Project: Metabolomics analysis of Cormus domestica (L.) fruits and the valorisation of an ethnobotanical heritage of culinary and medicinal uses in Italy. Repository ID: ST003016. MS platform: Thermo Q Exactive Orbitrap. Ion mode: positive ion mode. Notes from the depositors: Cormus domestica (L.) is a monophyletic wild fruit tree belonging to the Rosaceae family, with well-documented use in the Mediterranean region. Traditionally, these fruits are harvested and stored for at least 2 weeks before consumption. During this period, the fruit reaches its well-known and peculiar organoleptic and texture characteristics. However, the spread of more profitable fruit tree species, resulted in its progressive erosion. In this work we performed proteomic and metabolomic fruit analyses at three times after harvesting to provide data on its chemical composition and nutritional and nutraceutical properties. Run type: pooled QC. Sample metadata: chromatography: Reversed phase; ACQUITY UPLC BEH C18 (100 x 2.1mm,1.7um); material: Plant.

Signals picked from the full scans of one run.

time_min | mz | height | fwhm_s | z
10.70 | 408.3679 | 1.7e6 | 3 | 1
10.70 | 149.0230 | 1.5e6 | 8 | -
10.70 | 584.4724 | 1.4e6 | 3 | 1
10.70 | 104.1068 | 1.2e6 | 2 | -
10.70 | 628.4986 | 1.1e6 | 5 | -
10.70 | 364.3421 | 1.0e6 | 2 | -
10.71 | 268.2634 | 6.9e6 | 2 | 1
10.71 | 328.3400 | 5.9e6 | 3 | -
10.71 | 76.0639 | 4.2e6 | 1 | -
10.71 | 341.3528 | 4.2e6 | 3 | 1
10.71 | 350.2532 | 4.1e6 | 3 | -
10.71 | 325.3215 | 1.9e6 | 3 | -
10.71 | 633.4537 | 1.9e6 | 5 | 1
10.72 | 441.8883 | 6.2e6 | 2 | 2
10.72 | 313.3204 | 6.2e6 | 3 | 1
10.72 | 184.1694 | 1.5e6 | 2 | -
10.72 | 381.2069 | 1.4e6 | 3 | -
10.72 | 391.3411 | 1.2e6 | 4 | -
10.72 | 362.2191 | 1.1e6 | 2 | -
10.72 | 435.2217 | 1.0e6 | 2 | -
10.73 | 301.2524 | 5.8e6 | 2 | 2
10.73 | 647.5024 | 5.2e6 | 2 | 1
10.73 | 70.5685 | 4.0e6 | 2 | -
10.73 | 382.2793 | 3.0e6 | 3 | 1
10.73 | 723.1590 | 2.3e6 | 1 | 2
10.73 | 73.2394 | 2.2e6 | 2 | -
10.73 | 502.2062 | 1.9e6 | 3 | -
10.73 | 212.2006 | 1.7e6 | 2 | -
10.73 | 631.5248 | 1.5e6 | 2 | 1
10.73 | 928.7721 | 1.4e6 | 2 | -
10.73 | 149.1323 | 1.2e6 | 2 | -
10.73 | 314.3048 | 1.2e6 | 2 | -
10.73 | 170.1537 | 1.1e6 | 2 | -
10.73 | 458.1848 | 1.1e6 | 3 | -
10.73 | 574.5348 | 1.1e6 | 2 | -
10.73 | 663.4754 | 1.0e6 | 2 | -
10.73 | 247.2418 | 6.2e6 | 2 | 1
10.73 | 440.2357 | 5.3e6 | 2 | 1
10.73 | 394.1928 | 3.7e6 | 3 | 1
10.73 | 582.5239 | 2.7e6 | 1 | 2
10.73 | 671.4688 | 1.9e6 | 2 | 1
10.73 | 198.1850 | 1.6e6 | 2 | -
10.73 | 156.1380 | 1.2e6 | 2 | -
10.73 | 76.3148 | 1.1e6 | 2 | -
10.73 | 386.1995 | 1.0e6 | 2 | -
10.73 | 338.1987 | 1.0e6 | 3 | -
10.73 | 497.3618 | 1.0e6 | 3 | -
10.74 | 390.1976 | 9.3e6 | 3 | 1
10.74 | 382.2032 | 5.2e6 | 3 | 1
10.74 | 434.2185 | 4.0e6 | 3 | -
10.74 | 361.2349 | 4.0e6 | 3 | 1
10.74 | 800.6146 | 2.0e6 | 2 | 1
10.74 | 484.3246 | 1.7e6 | 2 | -
10.74 | 226.2162 | 1.5e6 | 2 | -
10.74 | 306.8559 | 1.3e6 | 2 | -
10.74 | 368.2373 | 1.2e6 | 3 | -
10.74 | 519.3438 | 4.0e6 | 2 | 1
10.74 | 356.2793 | 3.4e6 | 3 | -
10.74 | 677.4795 | 1.3e6 | 5 | -
10.74 | 437.3413 | 1.2e6 | 2 | -
10.75 | 447.3439 | 3.0e6 | 3 | 1
10.75 | 347.2555 | 1.9e6 | 5 | -
10.75 | 546.4048 | 1.2e6 | 5 | -
10.75 | 590.4308 | 1.1e6 | 5 | -
10.76 | 357.2994 | 2.1e6 | 2 | 1
10.76 | 339.2887 | 2.1e6 | 2 | -
10.76 | 348.3101 | 1.4e6 | 2 | -
10.76 | 331.2841 | 2.5e6 | 2 | 1
10.76 | 415.2362 | 1.9e6 | 2 | -
10.76 | 421.2533 | 1.9e6 | 2 | -
10.76 | 634.5377 | 1.6e6 | 2 | 1
10.76 | 447.2688 | 1.1e6 | 2 | -
10.76 | 441.2521 | 1.0e6 | 2 | -
10.77 | 573.5323 | 2.2e6 | 2 | -
10.77 | 354.2313 | 1.2e6 | 2 | -
10.80 | 325.2110 | 6.3e6 | 2 | 1
10.80 | 361.2345 | 4.6e6 | 3 | 1
10.80 | 319.1942 | 3.8e6 | 2 | 1
10.80 | 343.1607 | 3.0e6 | 2 | 1
10.80 | 365.1997 | 2.2e6 | 2 | 1
10.80 | 393.1982 | 2.1e6 | 2 | -
10.80 | 351.2204 | 1.8e6 | 2 | 1
10.80 | 335.2428 | 1.5e6 | 2 | -
10.80 | 335.1662 | 1.4e6 | 2 | -
10.80 | 387.1814 | 1.1e6 | 2 | -
10.80 | 347.1561 | 1.0e6 | 2 | -
10.80 | 249.1846 | 6.1e6 | 2 | 1
10.80 | 483.3803 | 2.9e6 | 2 | 1
10.80 | 356.2789 | 2.4e6 | 2 | 1
10.80 | 384.3103 | 1.5e6 | 2 | -
10.80 | 589.4272 | 1.3e6 | 3 | 1
10.80 | 265.1795 | 1.0e6 | 3 | -
10.81 | 400.3049 | 1.3e6 | 2 | -
10.81 | 545.4013 | 1.6e6 | 3 | 1
10.82 | 308.2945 | 6.3e6 | 2 | 1
10.82 | 501.3755 | 2.9e6 | 3 | -
10.82 | 395.2553 | 1.9e6 | 2 | 1
10.82 | 447.2689 | 1.6e6 | 2 | -
10.82 | 458.3530 | 1.1e6 | 2 | -
10.83 | 413.3233 | 4.3e6 | 2 | -
10.83 | 369.2971 | 4.2e6 | 2 | 1
10.83 | 325.2710 | 3.4e6 | 2 | 1
10.83 | 357.2996 | 2.6e6 | 2 | 1
10.83 | 374.3261 | 2.1e6 | 2 | -
10.83 | 441.2520 | 1.9e6 | 2 | 1
10.83 | 292.2609 | 4.9e6 | 2 | 1
10.83 | 270.2789 | 4.0e6 | 2 | 1
10.83 | 337.2709 | 1.1e6 | 3 | -
10.84 | 466.5341 | 2.4e6 | 2 | 1
10.84 | 509.3597 | 2.0e6 | 2 | 1
10.85 | 408.3080 | 9.9e6 | 2 | 1
10.85 | 228.1955 | 5.7e6 | 2 | 1
10.85 | 250.1775 | 4.8e6 | 2 | 1
10.86 | 104.1068 | 5.1e6 | 2 | -
10.86 | 475.4117 | 1.6e6 | 3 | 1
10.86 | 367.2815 | 1.6e6 | 3 | 1
10.86 | 524.3708 | 1.2e6 | 2 | 1
10.86 | 546.3525 | 1.1e6 | 2 | -
10.88 | 406.3286 | 1.7e6 | 3 | 1
10.89 | 296.2946 | 7.4e6 | 2 | 1
10.89 | 323.2554 | 2.8e6 | 2 | 1
10.89 | 305.2449 | 1.5e6 | 2 | -
10.91 | 141.9583 | 1.3e6 | 2 | -
10.91 | 339.2867 | 1.0e6 | 2 | -
10.92 | 408.3080 | 5.7e6 | 2 | 1
10.92 | 228.1955 | 3.3e6 | 2 | 1
10.92 | 250.1774 | 2.9e6 | 2 | 1
10.92 | 406.2523 | 1.1e6 | 2 | 1
10.92 | 379.3178 | 3.7e6 | 2 | 1
10.93 | 149.0230 | 1.4e6 | 3 | -
10.94 | 306.2764 | 3.9e6 | 3 | -
10.94 | 284.2945 | 3.9e6 | 3 | -
10.94 | 417.3698 | 3.0e6 | 2 | 1
10.94 | 141.9583 | 1.2e6 | 2 | -
10.95 | 349.2710 | 1.8e6 | 3 | 1
10.96 | 413.3021 | 1.0e7 | 4 | 1
10.96 | 429.2761 | 1.6e6 | 4 | 1
10.96 | 625.5871 | 1.6e6 | 2 | 1
10.96 | 408.3467 | 1.3e6 | 4 | 1
10.97 | 327.2204 | 2.9e6 | 2 | 1
10.97 | 341.1999 | 1.5e6 | 2 | -
10.97 | 447.3804 | 1.4e6 | 3 | 1
10.97 | 149.0230 | 1.4e6 | 3 | -
10.98 | 471.3651 | 1.5e6 | 2 | 1
10.98 | 515.3911 | 1.2e6 | 2 | 1
10.99 | 185.0418 | 8.8e6 | 385 | -
10.99 | 427.3389 | 1.5e6 | 2 | -
10.99 | 467.2435 | 1.3e6 | 2 | 1
10.99 | 383.3128 | 1.1e6 | 2 | -
11.00 | 149.0229 | 1.4e6 | 1 | -
11.02 | 381.2972 | 2.0e6 | 2 | 1
11.02 | 367.2153 | 1.9e6 | 2 | -
11.02 | 321.2098 | 1.4e6 | 2 | -
11.02 | 353.2360 | 2.2e6 | 2 | 1
11.02 | 508.5810 | 1.8e6 | 3 | 1
11.03 | 464.3729 | 1.0e7 | 2 | 1
11.03 | 499.2025 | 2.4e6 | 2 | 1
11.03 | 103.3152 | 1.5e6 | 2 | -
11.03 | 819.5165 | 1.4e6 | 2 | 1
11.03 | 89.2798 | 1.4e6 | 2 | -
11.03 | 89.2816 | 1.3e6 | 2 | -
11.03 | 722.5694 | 1.1e6 | 2 | 1
11.03 | 410.2575 | 1.1e6 | 2 | -
11.03 | 491.2847 | 1.1e6 | 2 | -
11.04 | 163.0387 | 1.0e7 | 2 | 1
11.04 | 181.0493 | 9.2e6 | 2 | 1
11.04 | 279.1589 | 6.5e6 | 3 | 1
11.04 | 475.2360 | 5.4e6 | 2 | 1
11.04 | 422.3260 | 3.8e6 | 2 | 1
11.04 | 121.0282 | 2.1e6 | 2 | -
11.04 | 167.0335 | 2.0e6 | 2 | -
11.04 | 507.2622 | 2.0e6 | 2 | 1
11.04 | 113.1322 | 1.7e6 | 2 | -
11.04 | 798.5869 | 1.6e6 | 2 | -
11.04 | 478.3882 | 1.6e6 | 2 | 1
11.04 | 549.2403 | 1.5e6 | 2 | -
11.04 | 71.0855 | 1.4e6 | 3 | -
11.04 | 87.0612 | 1.1e6 | 2 | -
11.04 | 71.0844 | 1.0e6 | 2 | -
11.05 | 432.3678 | 4.6e6 | 2 | 1
11.05 | 400.3414 | 3.6e6 | 2 | 1
11.05 | 439.3570 | 1.8e6 | 2 | 1
11.05 | 439.2897 | 1.3e6 | 2 | -
11.05 | 409.2709 | 8.0e6 | 3 | 1
11.05 | 461.2844 | 7.7e6 | 2 | 1
11.05 | 455.2674 | 6.5e6 | 2 | 1
11.05 | 259.1902 | 4.1e6 | 2 | 1
11.05 | 430.3885 | 4.1e6 | 2 | 1
11.05 | 402.3578 | 2.3e6 | 2 | 1
11.05 | 304.2996 | 2.0e6 | 3 | -
11.05 | 147.0648 | 2.0e6 | 3 | -
11.05 | 479.2340 | 1.7e6 | 2 | 1
11.05 | 143.0701 | 1.6e6 | 2 | -
11.05 | 101.0596 | 1.4e6 | 2 | -
11.05 | 98.3231 | 1.4e6 | 2 | -
11.05 | 175.0963 | 1.3e6 | 2 | -
11.05 | 273.2058 | 1.2e6 | 3 | -
11.05 | 390.2889 | 1.2e6 | 1 | -
11.06 | 781.5431 | 1.5e6 | 2 | 1
11.07 | 737.5167 | 2.5e6 | 2 | 1
